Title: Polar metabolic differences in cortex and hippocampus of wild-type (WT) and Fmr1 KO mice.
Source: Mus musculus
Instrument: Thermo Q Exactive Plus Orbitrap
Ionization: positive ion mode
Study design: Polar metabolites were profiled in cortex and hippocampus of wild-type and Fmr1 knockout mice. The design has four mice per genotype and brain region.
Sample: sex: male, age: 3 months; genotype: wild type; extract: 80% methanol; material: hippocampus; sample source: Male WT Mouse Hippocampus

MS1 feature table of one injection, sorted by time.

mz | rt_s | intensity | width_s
299.185 | 124 | 2.6e5 | 25
872.646 | 124 | 2.6e5 | 9
152.107 | 124 | 2.5e5 | 7
184.170 | 124 | 2.5e5 | 6
216.069 | 124 | 2.5e5 | 6
201.112 | 124 | 2.4e5 | 17
126.055 | 124 | 2.4e5 | 16
213.112 | 124 | 2.4e5 | 28
990.340 | 124 | 2.3e5 | 7
214.180 | 124 | 2.1e5 | 23
196.060 | 124 | 2.0e5 | 9
334.113 | 124 | 1.8e5 | 10
199.096 | 124 | 1.8e5 | 14
137.060 | 124 | 1.7e5 | 11
121.029 | 126 | 1.0e6 | 11
245.138 | 126 | 9.4e5 | 7
204.087 | 126 | 7.4e5 | 13
138.055 | 126 | 7.0e5 | 13
120.081 | 126 | 6.2e5 | 20
186.076 | 126 | 5.6e5 | 10
261.127 | 126 | 5.1e5 | 14
238.107 | 126 | 4.3e5 | 9
454.155 | 126 | 4.2e5 | 38
576.571 | 126 | 4.1e5 | 9
890.656 | 126 | 3.9e5 | 11
318.181 | 126 | 3.9e5 | 17
151.039 | 126 | 3.8e5 | 10
197.044 | 126 | 3.7e5 | 11
729.606 | 126 | 3.7e5 | 10
256.081 | 126 | 3.7e5 | 10
594.582 | 126 | 3.4e5 | 9
184.133 | 126 | 3.3e5 | 20
458.195 | 126 | 3.0e5 | 9
434.195 | 126 | 2.9e5 | 9
204.123 | 126 | 2.8e5 | 17
96.045 | 126 | 2.7e5 | 13
214.071 | 126 | 2.2e5 | 10
745.251 | 126 | 2.2e5 | 6
462.190 | 126 | 1.9e5 | 7
161.060 | 126 | 1.8e5 | 23
192.102 | 126 | 1.8e5 | 7
84.045 | 126 | 1.7e5 | 22
218.139 | 126 | 1.6e5 | 9
213.123 | 126 | 1.4e5 | 55
177.112 | 126 | 1.3e5 | 22
116.071 | 127 | 9.5e5 | 19
920.496 | 127 | 9.4e5 | 9
920.998 | 127 | 4.2e5 | 10
933.507 | 127 | 2.5e5 | 23
158.118 | 127 | 1.8e5 | 27
208.097 | 127 | 1.6e5 | 19
179.034 | 127 | 1.6e5 | 10
746.568 | 127 | 1.1e5 | 19
368.388 | 127 | 9.7e4 | 27
183.149 | 129 | 4.3e5 | 26
367.173 | 129 | 2.5e5 | 33
601.334 | 129 | 1.4e5 | 20
816.646 | 129 | 1.1e5 | 30
186.112 | 130 | 2.7e5 | 45
730.166 | 130 | 2.1e5 | 19
72.045 | 130 | 1.7e5 | 14
784.735 | 130 | 1.4e5 | 13
400.342 | 130 | 1.2e5 | 14
196.097 | 130 | 9.5e4 | 17
308.091 | 131 | 2.1e5 | 43
504.322 | 131 | 1.4e5 | 22
584.327 | 131 | 9.0e4 | 12
149.074 | 133 | 1.4e5 | 14
156.102 | 133 | 1.3e5 | 48
625.518 | 133 | 1.2e5 | 48
237.123 | 133 | 1.2e5 | 29
570.358 | 133 | 1.1e5 | 20
314.269 | 133 | 6.8e4 | 14
146.980 | 134 | 1.1e6 | 6
160.133 | 134 | 1.7e5 | 14
128.107 | 134 | 1.6e5 | 48
149.060 | 134 | 7.7e4 | 32
217.154 | 136 | 2.1e5 | 66
190.086 | 136 | 1.9e5 | 42
142.086 | 136 | 1.7e5 | 39
304.212 | 136 | 1.1e5 | 46
155.081 | 136 | 9.4e4 | 7
290.142 | 136 | 9.0e4 | 20
749.530 | 136 | 7.1e4 | 30
261.189 | 137 | 2.0e5 | 29
202.163 | 137 | 1.5e5 | 20
807.572 | 137 | 1.1e5 | 38
231.123 | 137 | 1.1e5 | 33
614.385 | 137 | 9.5e4 | 29
206.154 | 137 | 7.4e4 | 20
300.192 | 137 | 7.0e4 | 25
844.677 | 137 | 6.9e4 | 23
96.081 | 139 | 1.6e5 | 29
243.134 | 139 | 1.5e5 | 40
784.400 | 139 | 1.1e5 | 23
247.111 | 139 | 8.4e4 | 23
921.498 | 139 | 7.8e4 | 25
83.086 | 139 | 7.1e4 | 29
138.091 | 140 | 7.2e5 | 27
764.523 | 140 | 6.7e4 | 23
154.123 | 140 | 6.0e4 | 12
298.346 | 143 | 5.7e5 | 53
178.107 | 143 | 4.5e5 | 38
219.080 | 143 | 2.1e5 | 36
144.102 | 143 | 2.1e5 | 38
212.084 | 143 | 8.4e4 | 29
295.165 | 143 | 7.9e4 | 29
154.097 | 143 | 7.9e4 | 19
446.195 | 143 | 7.9e4 | 35
302.196 | 143 | 7.2e4 | 36
168.102 | 143 | 6.6e4 | 22
145.097 | 143 | 6.5e4 | 17
759.571 | 143 | 5.9e4 | 10
162.058 | 144 | 3.6e5 | 39
227.175 | 144 | 2.1e5 | 27
267.134 | 144 | 1.1e5 | 43
174.076 | 144 | 8.7e4 | 33
782.649 | 144 | 7.2e4 | 29
304.175 | 144 | 6.9e4 | 16
146.980 | 146 | 7.4e5 | 9
136.022 | 146 | 5.0e5 | 244
275.106 | 146 | 3.2e5 | 49
103.956 | 146 | 2.0e5 | 7
114.128 | 146 | 1.1e5 | 29
326.378 | 146 | 1.1e5 | 39
131.162 | 146 | 9.5e4 | 42
726.587 | 146 | 7.6e4 | 19
124.087 | 146 | 7.2e4 | 15
104.107 | 147 | 6.0e5 | 6
185.111 | 147 | 2.9e5 | 15
232.191 | 147 | 2.6e5 | 65
124.076 | 147 | 2.2e5 | 30
129.102 | 147 | 1.3e5 | 35
200.184 | 147 | 1.2e5 | 38
150.027 | 147 | 7.8e4 | 35
169.097 | 147 | 7.5e4 | 30
215.154 | 149 | 9.0e5 | 7
122.081 | 149 | 1.8e5 | 40
183.186 | 149 | 1.6e5 | 10
212.091 | 149 | 1.4e5 | 36
243.185 | 149 | 1.2e5 | 9
784.734 | 149 | 1.1e5 | 19
125.107 | 149 | 7.6e4 | 15
254.248 | 149 | 7.5e4 | 19
219.174 | 150 | 6.5e4 | 22
910.487 | 150 | 5.9e4 | 25
530.347 | 152 | 4.4e5 | 38
152.071 | 152 | 3.5e5 | 23
243.087 | 152 | 1.4e5 | 30
326.207 | 152 | 1.0e5 | 42
214.099 | 152 | 8.7e4 | 32
168.069 | 152 | 6.3e4 | 23
546.342 | 153 | 1.0e5 | 35
144.982 | 155 | 1.0e6 | 6
89.060 | 155 | 6.5e5 | 33
146.980 | 155 | 4.4e5 | 6
558.560 | 155 | 1.7e5 | 20
222.079 | 155 | 1.2e5 | 39
117.102 | 155 | 8.4e4 | 42
212.087 | 155 | 8.0e4 | 12
576.571 | 155 | 6.1e4 | 12
118.069 | 155 | 6.0e4 | 9
143.081 | 156 | 3.9e5 | 25
255.065 | 156 | 1.7e5 | 25
107.071 | 156 | 1.0e5 | 33
759.636 | 156 | 6.3e4 | 12
174.022 | 157 | 2.5e5 | 29
146.063 | 157 | 8.1e4 | 20
316.186 | 157 | 5.2e4 | 10
168.123 | 159 | 3.7e5 | 28
100.076 | 159 | 3.5e5 | 36
114.055 | 159 | 1.2e5 | 29
140.071 | 159 | 8.7e4 | 14
104.053 | 159 | 7.4e4 | 23
923.485 | 159 | 7.0e4 | 9
86.060 | 160 | 4.3e5 | 38
146.081 | 160 | 1.9e5 | 30
313.175 | 160 | 1.0e5 | 39
277.118 | 160 | 9.5e4 | 17
141.139 | 160 | 8.0e4 | 23
373.321 | 160 | 8.0e4 | 20
116.107 | 160 | 7.5e4 | 13
708.510 | 160 | 6.9e4 | 30
162.112 | 160 | 5.7e4 | 9
192.069 | 162 | 3.8e5 | 33
188.128 | 162 | 3.2e5 | 38
132.066 | 162 | 2.0e5 | 13
174.112 | 162 | 2.0e5 | 56
150.058 | 162 | 1.4e5 | 29
158.081 | 162 | 1.2e5 | 19
181.072 | 162 | 1.2e5 | 20
365.207 | 162 | 1.1e5 | 39
129.066 | 162 | 8.8e4 | 9
171.121 | 162 | 7.9e4 | 19
284.961 | 162 | 6.8e4 | 14
196.060 | 162 | 6.4e4 | 9
131.082 | 163 | 4.7e5 | 19
128.071 | 163 | 2.0e5 | 29
125.071 | 163 | 1.3e5 | 36
98.060 | 163 | 1.0e5 | 53
